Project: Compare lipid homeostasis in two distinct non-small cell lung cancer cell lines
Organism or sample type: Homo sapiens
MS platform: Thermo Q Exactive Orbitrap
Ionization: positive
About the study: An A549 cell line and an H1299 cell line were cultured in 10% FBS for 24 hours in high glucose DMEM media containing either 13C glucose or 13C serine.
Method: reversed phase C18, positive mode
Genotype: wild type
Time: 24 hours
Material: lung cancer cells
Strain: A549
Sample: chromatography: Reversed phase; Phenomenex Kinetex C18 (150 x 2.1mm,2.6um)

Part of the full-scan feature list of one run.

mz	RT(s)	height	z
666.4340	383	3.4e5	1
494.3238	384	8.1e5	1
273.1797	384	3.9e5	1
516.3057	384	2.5e5	1
546.3999	386	7.9e5	1
400.3206	386	5.8e5	1
688.5205	386	5.2e5	1
409.1981	386	3.8e5	1
305.2469	386	3.7e5	1
394.3288	388	4.5e5	1
522.3188	388	4.3e5	1
403.2322	388	1.5e6	1
425.2142	388	1.3e6	1
329.1589	388	9.6e5	1
320.2557	388	3.9e5	1
361.2217	388	3.9e5	1
480.2716	389	2.6e5	1
644.4942	390	6.1e5	1
502.3735	390	6.2e5	1
287.2214	390	5.3e5	1
297.1632	390	2.4e5	1
304.2478	390	4.4e5	-
309.2031	390	6.4e5	1
702.5362	391	3.1e5	1
318.3000	391	2.4e5	1
544.3396	392	6.7e5	1
436.3266	393	6.9e5	1
600.4681	393	8.0e5	1
758.0295	394	1.8e6	1
482.3239	394	6.6e5	1
762.9847	394	2.6e5	1
658.5098	394	3.9e5	1
458.3473	395	4.5e5	1
642.3424	397	3.1e5	1
348.2741	397	2.7e5	-
288.2894	397	2.5e5	1
647.2978	397	2.4e5	1
556.4416	398	1.0e6	1
546.2565	398	4.4e5	1
524.2745	398	1.3e6	1
361.2733	398	6.8e5	1
526.2937	398	6.2e5	-
529.3030	398	5.7e5	1
614.4833	398	4.7e5	1
598.4884	398	2.9e5	1
549.2656	398	2.6e5	1
505.3025	398	2.9e6	1
527.2830	398	7.9e5	1
364.2833	398	4.1e5	1
554.4623	398	4.2e5	1
510.4360	399	5.9e5	1
311.1787	399	2.6e5	1
369.1244	400	6.6e5	1
466.4100	400	5.1e5	1
361.3307	400	2.5e5	1
405.3570	400	4.2e5	1
422.3835	400	2.7e5	1
326.3777	401	6.8e5	1
520.3395	401	5.7e5	1
544.3395	402	1.3e6	1
512.4154	402	1.2e6	1
572.3344	402	8.8e5	1
568.3400	402	5.6e5	1
566.3215	402	4.4e5	1
548.3344	402	2.7e5	1
311.2940	402	4.6e5	1
570.4570	404	5.0e5	-
329.1722	406	2.8e5	1
468.3887	407	1.3e6	1
518.3208	407	1.1e6	1
554.2878	407	1.0e6	-
557.2979	407	7.2e5	1
574.2507	407	6.5e5	1
207.0321	407	5.8e5	-
330.2454	407	3.6e5	-
650.4022	407	3.0e5	1
331.2477	407	2.7e5	-
576.2693	407	2.6e5	-
496.3389	408	3.3e6	1
288.3164	408	2.1e6	-
552.2688	408	1.9e6	1
328.3087	408	1.1e6	-
259.3120	408	1.1e6	1
439.3410	408	9.3e5	1
555.2765	408	9.1e5	1
306.3267	408	8.0e5	-
389.2677	408	7.8e5	1
271.3119	408	6.5e5	1
526.4306	408	6.2e5	1
721.3527	408	4.2e5	1
699.3704	408	4.1e5	1
392.2777	408	4.0e5	-
508.3390	408	3.5e5	1
577.2590	408	3.5e5	1
702.3798	408	3.5e5	1
506.2872	408	3.3e5	-
444.3577	408	3.0e5	1
400.3410	408	2.8e5	1
499.3488	408	2.8e5	1
442.3510	409	8.2e5	1
724.3626	409	3.5e5	1
282.2786	409	1.1e6	1
300.2890	409	4.2e5	1
322.2711	410	6.5e5	1
371.1004	411	9.7e5	1
485.1118	411	6.1e5	1
445.1192	411	5.8e5	1
463.1297	411	3.0e5	1
702.5353	411	2.8e5	-
429.0880	411	2.6e5	1
355.0692	411	8.7e5	1
282.0497	411	8.3e5	1
424.3625	412	8.3e5	1
407.3360	412	5.4e5	1
482.4046	412	5.2e5	1
596.3553	412	2.4e5	1
327.2290	413	1.1e6	1
402.3571	413	9.4e5	1
228.2319	413	4.1e5	-
351.2288	413	2.6e5	-
327.2710	413	2.4e5	1
287.2366	414	1.4e6	1
580.3604	414	8.7e5	1
583.3700	414	4.0e5	1
441.3204	414	3.1e5	1
481.3131	414	3.1e5	1
491.2916	415	5.8e5	1
648.3845	415	3.7e5	1
605.4129	415	3.2e5	-
594.3761	415	1.6e6	1
399.3575	415	7.7e5	1
421.3394	415	6.2e5	1
658.5094	415	3.5e5	-
607.4193	415	3.1e5	1
603.4065	415	2.4e5	-
597.3859	416	8.5e5	1
296.2945	416	3.3e5	1
284.3307	416	8.2e5	1
405.3334	417	3.1e5	1
570.3548	417	6.0e5	1
363.3099	418	6.5e5	1
608.3915	418	6.5e5	-
380.3363	418	3.3e5	-
662.4009	418	2.6e5	1
438.3783	419	2.8e5	-
331.3305	419	2.5e5	-
530.3591	419	2.5e5	-
372.3466	419	2.4e5	1
499.3488	420	2.9e6	1
507.3758	420	1.0e6	-
509.3827	420	1.0e6	1
521.3308	420	9.7e5	1
524.3341	420	8.9e5	1
505.3689	420	7.5e5	-
506.3724	420	7.4e5	-
600.3241	420	7.3e5	1
508.3794	420	6.6e5	-
511.3891	420	6.1e5	1
504.3655	420	5.9e5	-
207.0321	420	5.3e5	-
576.2797	420	5.3e5	1
614.4827	420	5.3e5	1
503.3622	420	4.3e5	-
502.3589	420	4.2e5	-
529.3580	420	3.9e5	-
638.2702	420	3.7e5	1
552.3287	420	3.6e5	1
531.3649	420	3.1e5	-
309.3486	420	3.0e5	1
513.3962	420	2.6e5	1
527.3502	420	2.6e5	-
529.3982	421	3.8e5	1
311.1784	421	2.7e5	-
302.3047	421	2.7e5	1
676.4170	421	2.5e5	-
522.3546	422	2.5e6	1
544.3368	422	7.8e5	1
525.3646	422	6.0e5	1
546.3556	422	5.1e5	1
258.2788	423	7.2e5	1
622.4068	424	4.3e5	-
570.4569	424	5.9e5	1
475.2967	425	1.3e6	1
319.2837	425	4.7e5	1
454.2921	425	3.4e5	1
497.2792	425	3.3e5	1
341.2660	425	2.8e5	1
381.2972	425	2.7e5	1
457.3023	425	2.5e5	-
353.1295	425	3.2e5	1
376.3181	426	4.2e5	-
336.3256	427	4.0e5	1
606.3761	427	3.8e5	1
480.3081	428	1.4e6	1
620.3919	428	8.5e5	1
325.2345	428	6.2e5	1
483.3180	428	5.0e5	1
502.2898	428	4.7e5	1
609.3863	428	3.0e5	-
251.0465	428	1.3e6	1
623.4018	428	6.3e5	1
339.2888	428	4.5e5	1
365.2657	428	4.1e5	1
532.3029	429	3.7e5	1
504.3088	429	2.6e5	-
526.4310	430	7.4e5	1
392.3130	430	4.6e5	1
464.3576	431	8.5e5	1
297.2398	432	4.2e5	1
529.3988	433	2.4e6	1
551.3808	433	7.4e5	1
636.4233	433	4.6e5	-
275.2577	433	3.6e5	1
550.3500	433	2.1e6	1
578.3448	433	6.1e5	1
581.3546	433	3.9e5	1
544.3371	434	3.0e6	1
525.3650	434	1.6e6	1
572.3319	434	5.4e5	1
547.3463	434	4.9e5	1
457.3284	434	4.4e5	1
417.3357	434	3.7e5	1
399.3254	435	2.4e5	1
352.3205	436	8.0e5	1
482.4048	436	7.9e5	1
374.3024	436	5.2e5	1
327.2526	437	5.0e5	1
367.2450	437	4.9e5	1
510.3551	437	3.4e5	-
487.3519	438	1.0e6	1
269.0992	438	7.9e5	1
716.5515	438	3.1e5	1
295.1943	439	5.2e5	1
207.0323	439	4.5e5	-
483.3179	439	4.0e5	1
532.3042	439	3.9e5	-
522.3202	439	3.9e5	1
693.4553	439	2.7e5	1
663.4820	439	2.5e5	1
508.3031	440	2.6e6	1
383.2140	440	2.6e6	1
579.4332	440	2.4e6	1
530.2849	440	9.2e5	1
377.1970	440	8.2e5	1
653.4489	440	7.9e5	1
511.3130	440	7.3e5	1
704.4470	440	7.1e5	1
367.2836	440	6.9e5	1
465.2173	440	6.2e5	1
661.4362	440	4.9e5	-
341.2034	440	3.9e5	1
552.2671	440	3.8e5	1
655.4194	440	3.6e5	1
573.4164	440	3.5e5	1
707.4567	440	3.4e5	1
661.4750	440	2.7e5	1
533.2929	440	2.6e5	1
650.4392	441	1.7e6	1
438.3785	441	5.9e5	1
459.2003	441	5.2e5	1
384.1929	441	5.1e5	1
250.0860	441	4.6e5	1
313.2046	441	4.6e5	1
379.2375	441	3.6e5	1
232.0755	441	3.6e5	1
662.4392	441	3.5e5	1
423.2069	441	3.3e5	1
574.3502	441	2.9e5	1
659.4695	441	2.5e5	-
660.4718	441	2.5e5	-
421.3519	442	3.1e5	1
521.3332	442	2.6e5	-
289.2010	442	2.4e5	-
536.3344	443	1.6e6	1
329.1935	443	1.5e6	1
518.3235	443	6.9e5	1
539.3444	443	5.7e5	1
558.3163	443	4.3e5	-
672.5254	443	3.3e5	1
580.3976	443	2.5e5	1
572.3710	444	2.6e5	1
307.2115	445	7.2e5	1
425.2871	445	2.6e5	-
420.3317	445	6.8e5	1
480.3447	446	7.5e5	1
349.2585	446	5.0e5	-
510.3554	447	1.7e6	1
482.3605	447	9.0e5	-
532.3373	447	5.5e5	1
377.3258	447	4.7e5	1
628.4993	447	4.5e5	-
339.2504	447	3.0e5	1
485.3702	447	3.0e5	1
504.3425	447	2.8e5	1
394.3525	448	2.4e5	1
483.3667	450	5.5e5	1
523.3606	450	5.1e5	1
676.4552	452	5.0e5	-
679.4648	453	4.8e5	-
438.2977	453	1.3e6	1
584.4731	453	6.1e5	1
441.3077	453	4.8e5	1
460.2796	453	3.3e5	1
562.3504	455	4.3e5	1
333.2995	455	2.7e5	1
606.4131	455	2.4e5	-
327.2269	456	1.1e6	1
339.2504	456	3.9e5	1
409.2302	457	3.4e5	1
540.4469	459	6.7e5	1
371.1009	461	2.4e6	1
355.0696	461	1.7e6	1
554.1758	461	6.7e5	1
508.3760	461	4.2e5	-
559.1312	462	3.2e5	1
546.3530	463	1.2e6	1
557.4131	463	2.5e5	2
306.8513	463	2.4e5	-
684.3959	463	4.9e5	-
428.3734	463	2.6e5	1
335.2210	464	4.7e5	-
496.4205	465	7.7e5	1
311.1637	465	3.1e5	1
305.2470	466	4.8e5	-
535.3996	466	2.9e5	2
464.3132	466	3.4e5	1
353.3409	467	4.0e5	1
430.3886	468	1.3e6	1
611.4018	469	2.7e5	-
622.4067	470	1.2e6	1
283.0472	470	7.0e5	-
608.3913	470	5.7e5	1
303.2161	470	3.0e5	-
513.3864	470	2.6e5	2
656.8079	471	2.7e6	2
581.2410	471	2.2e6	1
659.7871	471	1.8e6	1
1295.5839	471	1.6e6	1
682.3622	471	1.3e6	1
1290.6273	471	1.2e6	1
695.3568	471	1.1e6	-
974.9562	471	1.0e6	2
977.4341	471	8.5e5	2
757.2855	471	7.3e5	1
1273.6013	471	5.8e5	1
972.4782	471	5.6e5	2
357.2030	471	5.4e5	-
625.4174	471	5.3e5	1
717.2449	471	4.5e5	1
823.2924	471	4.1e5	1
435.3669	471	3.6e5	-
699.2799	471	2.9e5	-
666.3315	471	2.7e5	-
393.0852	471	2.4e5	-
741.2885	472	3.1e6	1
452.3934	472	7.7e5	1
668.3458	472	5.4e5	1
566.3436	472	5.4e5	1
618.3745	472	4.0e5	1
337.0226	472	3.9e5	-
648.2939	472	3.5e5	2
779.2353	472	2.9e5	-
744.2624	472	2.7e5	-
686.5390	472	2.5e5	-
525.1788	472	2.5e5	-
311.2936	473	3.6e5	1
605.3517	473	2.7e5	-
892.5610	473	2.6e5	-
439.3409	473	2.5e5	-
602.3417	473	1.1e6	1
583.3694	473	9.2e5	1
427.3882	473	7.5e5	1
207.0320	473	6.4e5	-
562.3494	473	6.4e5	1
449.3706	473	5.6e5	1
278.2448	473	5.1e5	-
964.7125	473	3.7e5	1
585.3766	473	2.8e5	1
491.3732	473	2.6e5	2
270.2784	474	4.8e5	1
209.0113	474	3.2e5	-
400.3777	475	3.2e5	1
527.3798	476	1.7e6	1
628.3553	476	1.1e6	1
604.3109	476	6.7e5	1
549.3618	476	6.6e5	1
562.3258	476	4.8e5	1
666.3013	476	4.5e5	1
537.4135	476	3.8e5	1
642.5138	476	3.3e5	1
568.3336	476	3.3e5	-
535.4075	476	2.8e5	-
539.4207	476	2.7e5	1
631.3298	476	2.5e5	1
469.3608	477	2.6e5	1
920.6875	477	4.1e5	1
391.3410	479	5.0e5	1
408.3675	479	2.9e5	1
354.3360	479	1.3e6	1
376.3180	480	2.4e6	1
